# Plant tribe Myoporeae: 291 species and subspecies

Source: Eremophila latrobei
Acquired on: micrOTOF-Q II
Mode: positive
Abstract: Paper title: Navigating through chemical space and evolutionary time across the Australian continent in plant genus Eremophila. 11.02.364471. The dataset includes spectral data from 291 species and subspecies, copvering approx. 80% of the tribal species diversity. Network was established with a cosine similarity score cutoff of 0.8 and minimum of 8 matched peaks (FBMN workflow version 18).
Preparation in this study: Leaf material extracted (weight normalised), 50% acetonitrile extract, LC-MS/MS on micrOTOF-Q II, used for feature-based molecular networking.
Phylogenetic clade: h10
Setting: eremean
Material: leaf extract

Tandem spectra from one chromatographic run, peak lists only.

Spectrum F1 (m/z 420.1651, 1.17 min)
++++ (over 50%): 258.1241. +++ (20 to 50%): 112.0871, 147.0440. ++ (5 to 20%): 95.0608, 259.1264.

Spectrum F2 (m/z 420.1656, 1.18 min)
++++ (over 50%): 258.1238. +++ (20 to 50%): 112.0872, 147.0438. ++ (5 to 20%): 95.0609, 259.1268.

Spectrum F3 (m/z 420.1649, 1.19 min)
++++ (over 50%): 258.1241. +++ (20 to 50%): 112.0871, 147.0445. ++ (5 to 20%): 95.0602, 259.1270.

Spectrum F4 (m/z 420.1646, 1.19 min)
++++ (over 50%): 258.1235. +++ (20 to 50%): 112.0868, 147.0446. ++ (5 to 20%): 95.0603, 259.1267. + (up to 5%): 240.1123.

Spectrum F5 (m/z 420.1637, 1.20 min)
++++ (over 50%): 258.1237. +++ (20 to 50%): 112.0872, 147.0443. ++ (5 to 20%): 95.0612, 259.1265.

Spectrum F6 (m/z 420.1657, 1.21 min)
++++ (over 50%): 258.1241. +++ (20 to 50%): 112.0872, 147.0442. ++ (5 to 20%): 95.0610, 259.1269. + (up to 5%): 240.1139.

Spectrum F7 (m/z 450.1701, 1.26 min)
++++ (over 50%): 288.1370. +++ (20 to 50%): 112.0863, 177.0560. ++ (5 to 20%): 95.0592, 138.0677, 145.0224, 178.0585, 274.1383, 289.1419. + (up to 5%): 113.0928, 270.1193, 271.1664, 448.6526.

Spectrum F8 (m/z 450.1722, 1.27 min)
++++ (over 50%): 112.0863, 288.1335. +++ (20 to 50%): 177.0541, 289.1471. ++ (5 to 20%): 95.0624. + (up to 5%): 178.0564, 334.1672.

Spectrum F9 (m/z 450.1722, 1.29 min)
++++ (over 50%): 288.1334. +++ (20 to 50%): 112.0872, 177.0571, 289.1352. ++ (5 to 20%): 95.0576, 113.0884, 138.0638, 274.1353.

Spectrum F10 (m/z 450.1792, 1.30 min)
++++ (over 50%): 288.1342. +++ (20 to 50%): 112.0865, 177.0545, 289.1348. ++ (5 to 20%): 95.0598, 147.0454, 450.1821. + (up to 5%): 290.1470.

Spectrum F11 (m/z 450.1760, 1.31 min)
++++ (over 50%): 288.1349. +++ (20 to 50%): 112.0868, 177.0547. ++ (5 to 20%): 138.0664, 289.1398. + (up to 5%): 178.0580.

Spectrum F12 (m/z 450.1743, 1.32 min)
++++ (over 50%): 288.1352. +++ (20 to 50%): 112.0864, 177.0547, 289.1374. ++ (5 to 20%): 138.0672. + (up to 5%): 95.0617, 178.0580.

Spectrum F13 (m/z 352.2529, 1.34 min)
++++ (over 50%): 194.1548. +++ (20 to 50%): 196.1674. ++ (5 to 20%): 70.0648, 110.0972, 124.1125, 163.0352, 176.1421, 195.1616. + (up to 5%): 72.0788, 98.0930, 99.0773, 260.0436.

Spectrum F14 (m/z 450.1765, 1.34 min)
++++ (over 50%): 288.1346. +++ (20 to 50%): 112.0870, 177.0547. ++ (5 to 20%): 138.0656, 289.1373. + (up to 5%): 178.0632, 270.1247.

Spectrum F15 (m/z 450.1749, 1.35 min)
++++ (over 50%): 288.1350. +++ (20 to 50%): 112.0862, 177.0563. ++ (5 to 20%): 95.0596, 178.0592, 289.1394. + (up to 5%): 113.0879.

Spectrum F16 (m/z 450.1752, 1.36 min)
++++ (over 50%): 288.1346. +++ (20 to 50%): 112.0863, 177.0561. ++ (5 to 20%): 138.0658, 289.1373. + (up to 5%): 95.0602, 178.0587.

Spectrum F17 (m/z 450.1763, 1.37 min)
++++ (over 50%): 288.1346. +++ (20 to 50%): 112.0869, 177.0546. ++ (5 to 20%): 95.0616, 289.1371.

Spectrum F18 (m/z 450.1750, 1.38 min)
++++ (over 50%): 288.1347. +++ (20 to 50%): 112.0871, 177.0547. ++ (5 to 20%): 95.0588, 289.1356. + (up to 5%): 138.0658.

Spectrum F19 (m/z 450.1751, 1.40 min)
++++ (over 50%): 288.1336. +++ (20 to 50%): 112.0870, 177.0545. ++ (5 to 20%): 138.0650, 289.1383.

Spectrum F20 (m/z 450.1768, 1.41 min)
++++ (over 50%): 288.1341. +++ (20 to 50%): 112.0871, 177.0549. ++ (5 to 20%): 289.1378. + (up to 5%): 95.0624, 138.0661, 178.0579.

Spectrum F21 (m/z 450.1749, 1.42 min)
++++ (over 50%): 288.1342. +++ (20 to 50%): 112.0865, 177.0545. ++ (5 to 20%): 289.1385. + (up to 5%): 138.0669.

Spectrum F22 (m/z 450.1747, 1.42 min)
++++ (over 50%): 288.1346. +++ (20 to 50%): 112.0870, 177.0552. ++ (5 to 20%): 138.0657, 178.0559, 289.1379. + (up to 5%): 95.0597.

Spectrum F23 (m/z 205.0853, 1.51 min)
++++ (over 50%): 118.0643, 146.0600. +++ (20 to 50%): 132.0793, 143.0715, 144.0805. ++ (5 to 20%): 91.0518, 115.0542, 117.0672, 119.0663, 130.0651, 142.0626, 145.0852, 147.0711, 159.0932, 160.0389, 170.0631, 188.0718.

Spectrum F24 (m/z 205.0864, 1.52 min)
++++ (over 50%): 118.0652, 146.0602. +++ (20 to 50%): 132.0803, 143.0750, 144.0804. ++ (5 to 20%): 91.0536, 115.0541, 119.0693, 130.0661, 142.0661, 145.0816, 147.0634, 159.0899, 170.0642, 188.0730. + (up to 5%): 74.0242, 117.0674, 171.0661.

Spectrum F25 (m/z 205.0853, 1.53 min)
++++ (over 50%): 118.0647, 144.0811, 146.0595. +++ (20 to 50%): 143.0734. ++ (5 to 20%): 91.0552, 115.0534, 117.0648, 119.0682, 130.0659, 132.0836, 142.0652, 147.0654, 159.0910, 170.0587, 188.0681. + (up to 5%): 116.0511.

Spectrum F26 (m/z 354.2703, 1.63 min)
++++ (over 50%): 196.1699. +++ (20 to 50%): 194.1540. ++ (5 to 20%): 110.0959, 176.1467, 195.1579, 197.1734. + (up to 5%): 100.0772, 147.0478.

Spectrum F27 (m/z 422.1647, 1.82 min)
++++ (over 50%): 192.0769. +++ (20 to 50%): 95.0607. ++ (5 to 20%): 68.0508, 96.0655, 112.0878, 147.0457, 193.0811, 205.1139, 258.1240, 404.1617. + (up to 5%): 420.1804.

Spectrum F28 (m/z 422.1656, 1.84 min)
++++ (over 50%): 192.0755. +++ (20 to 50%): 95.0604. ++ (5 to 20%): 112.0865, 137.0563, 147.0480, 193.0789, 258.1203, 259.1239, 404.1694, 422.1658. + (up to 5%): 68.0375.

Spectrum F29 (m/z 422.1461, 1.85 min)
++++ (over 50%): 192.0760. +++ (20 to 50%): 112.0857. ++ (5 to 20%): 95.0609, 193.0798, 258.1271, 404.1616.

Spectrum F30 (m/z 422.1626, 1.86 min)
++++ (over 50%): 192.0778. +++ (20 to 50%): 95.0615. ++ (5 to 20%): 112.0850, 122.0632, 192.1413, 193.0819, 210.0890, 404.1714, 405.1954, 422.1651. + (up to 5%): 377.1373.

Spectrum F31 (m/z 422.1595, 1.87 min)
++++ (over 50%): 95.0609, 192.0778. +++ (20 to 50%): 112.0850. ++ (5 to 20%): 138.0663, 147.0613, 193.0782, 259.1248, 293.0712, 404.1609, 404.2165, 405.1702.

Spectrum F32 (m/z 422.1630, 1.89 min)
++++ (over 50%): 192.0762. +++ (20 to 50%): 95.0603. ++ (5 to 20%): 112.0861, 147.0403, 193.0789, 258.1270, 404.1580, 404.2157. + (up to 5%): 99.0105, 138.0660.

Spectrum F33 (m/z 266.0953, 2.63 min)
++++ (over 50%): 147.0442. +++ (20 to 50%): 119.0489. ++ (5 to 20%): 148.0468.

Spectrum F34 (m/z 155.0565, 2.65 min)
++++ (over 50%): 67.0538. +++ (20 to 50%): 95.0475. ++ (5 to 20%): 65.0397, 66.0384, 85.0669, 113.0560.

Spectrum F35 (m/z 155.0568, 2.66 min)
++++ (over 50%): 67.0540. +++ (20 to 50%): 65.0395, 95.0488. ++ (5 to 20%): 113.0576.

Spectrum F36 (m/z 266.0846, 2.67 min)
++++ (over 50%): 147.0437. ++ (5 to 20%): 119.0483, 148.0499.

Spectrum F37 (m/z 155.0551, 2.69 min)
++++ (over 50%): 67.0537. +++ (20 to 50%): 65.0391, 95.0495. ++ (5 to 20%): 67.0816, 68.0573, 113.0580.

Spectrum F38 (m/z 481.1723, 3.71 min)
++++ (over 50%): 113.0705. ++ (5 to 20%): 95.0603, 207.0661. + (up to 5%): 114.0792.

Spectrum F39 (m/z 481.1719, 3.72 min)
++++ (over 50%): 113.0718. ++ (5 to 20%): 95.0605, 114.0731, 207.0635. + (up to 5%): 481.1726.

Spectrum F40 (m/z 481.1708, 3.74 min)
++++ (over 50%): 113.0708. ++ (5 to 20%): 95.0612, 114.0728, 207.0647.

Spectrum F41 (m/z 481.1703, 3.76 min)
++++ (over 50%): 113.0708. ++ (5 to 20%): 95.0595, 114.0723, 207.0660.

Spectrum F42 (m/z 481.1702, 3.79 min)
++++ (over 50%): 113.0709. ++ (5 to 20%): 95.0605, 114.0737, 207.0647.

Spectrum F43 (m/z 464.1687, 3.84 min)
++++ (over 50%): 192.0768. +++ (20 to 50%): 464.1738. ++ (5 to 20%): 112.0854, 127.0510, 193.0788, 207.0633. + (up to 5%): 147.0430.

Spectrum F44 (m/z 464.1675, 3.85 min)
++++ (over 50%): 192.0764. ++ (5 to 20%): 147.0440, 193.0818, 207.0591, 258.1216. + (up to 5%): 112.0848.

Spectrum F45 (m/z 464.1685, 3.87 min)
++++ (over 50%): 192.0760. ++ (5 to 20%): 95.0629, 112.0916, 138.0678, 175.0373, 193.0783, 207.0636, 258.1256.

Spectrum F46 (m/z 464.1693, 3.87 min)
++++ (over 50%): 192.0779. ++ (5 to 20%): 95.0602, 112.0872, 193.0760, 193.1107, 207.0631, 258.1186, 318.1486. + (up to 5%): 147.0443.

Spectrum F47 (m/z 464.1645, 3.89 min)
++++ (over 50%): 192.0767. ++ (5 to 20%): 193.0813, 207.0689, 258.1201, 318.1427. + (up to 5%): 95.0624, 147.0413.

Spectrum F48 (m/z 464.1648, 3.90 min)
++++ (over 50%): 192.0767. ++ (5 to 20%): 95.0597, 193.0766, 207.0658, 258.1259, 318.1502. + (up to 5%): 112.0896, 138.0712, 147.0436.

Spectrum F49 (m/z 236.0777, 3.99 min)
++++ (over 50%): 147.0437. +++ (20 to 50%): 119.0484. ++ (5 to 20%): 91.0567, 148.0449.

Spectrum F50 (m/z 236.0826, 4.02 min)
++++ (over 50%): 147.0430. +++ (20 to 50%): 119.0493. ++ (5 to 20%): 91.0534, 148.0520.

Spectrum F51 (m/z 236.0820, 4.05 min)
++++ (over 50%): 147.0440. +++ (20 to 50%): 119.0492. ++ (5 to 20%): 91.0535, 120.0485, 148.0446.

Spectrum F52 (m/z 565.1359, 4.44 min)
++++ (over 50%): 409.0907, 427.1031, 511.1217, 529.1347. +++ (20 to 50%): 379.0849, 397.0868, 410.1058, 445.1144, 457.1098, 469.1283, 481.1096, 493.1213, 499.1234, 547.1442. ++ (5 to 20%): 391.0816, 428.0988, 458.1101, 512.1170.

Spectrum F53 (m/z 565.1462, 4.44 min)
++++ (over 50%): 409.0887, 427.1005, 511.1301, 529.1278. +++ (20 to 50%): 379.0835, 391.0785, 397.0984, 428.1027, 445.1139, 457.1062, 469.1232, 481.1067, 493.1030, 499.1205, 512.1119, 547.1433. ++ (5 to 20%): 475.1235, 565.1481.

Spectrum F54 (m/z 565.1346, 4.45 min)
++++ (over 50%): 409.0934, 427.1021, 511.1205, 529.1306. +++ (20 to 50%): 325.0680, 379.0839, 397.0927, 428.1122, 445.1022, 457.1121, 469.1172, 481.1156, 493.1103, 499.1261, 512.1253, 530.1358, 547.1381. ++ (5 to 20%): 391.0885.

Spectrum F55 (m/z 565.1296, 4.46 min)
++++ (over 50%): 409.0921, 427.1057, 511.1230, 529.1234. +++ (20 to 50%): 379.0787, 397.0921, 410.0949, 428.1076, 445.1081, 457.1125, 469.1223, 481.1106, 493.1053, 499.1189, 512.1219, 547.1456. ++ (5 to 20%): 379.1295, 391.0749.

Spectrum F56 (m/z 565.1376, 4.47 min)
++++ (over 50%): 409.0887, 427.1029, 511.1289, 529.1327. +++ (20 to 50%): 379.0802, 410.0943, 428.1094, 439.1050, 445.1149, 457.1190, 469.1137, 481.1096, 493.1136, 499.1149, 512.1227, 547.1384. ++ (5 to 20%): 391.0806, 475.1290.

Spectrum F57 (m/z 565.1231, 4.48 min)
++++ (over 50%): 409.0855, 427.1048, 499.1222, 511.1209, 529.1327, 547.1408. +++ (20 to 50%): 379.0793, 428.1075, 445.1199, 457.1117, 469.1159, 475.1185, 481.1057, 493.1096, 512.1185, 530.1472, 548.1368. ++ (5 to 20%): 325.0694.

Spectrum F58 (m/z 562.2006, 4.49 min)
++++ (over 50%): 207.0646, 409.0918, 427.1032. +++ (20 to 50%): 194.1010, 481.1059, 499.1263, 511.1169, 529.1406, 547.1410. ++ (5 to 20%): 325.0702, 379.0829, 391.0845, 439.1100, 445.1367, 451.0955, 469.1298, 493.1007, 499.1899.

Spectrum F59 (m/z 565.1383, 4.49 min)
++++ (over 50%): 409.0911, 427.1007, 499.1208, 511.1268, 529.1301. +++ (20 to 50%): 325.0611, 379.0825, 391.0884, 397.0883, 428.1104, 445.1135, 457.1125, 469.1173, 481.1120, 493.1209, 500.1272, 530.1326, 547.1531.

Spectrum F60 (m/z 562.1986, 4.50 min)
++++ (over 50%): 207.0672, 427.1010. +++ (20 to 50%): 194.1007, 379.0872, 409.0954, 457.1134, 499.1151, 511.1332, 529.1344, 547.1495. ++ (5 to 20%): 208.0660, 337.0768, 391.0755, 439.1062, 445.1159, 475.1181, 481.1528, 547.2180.
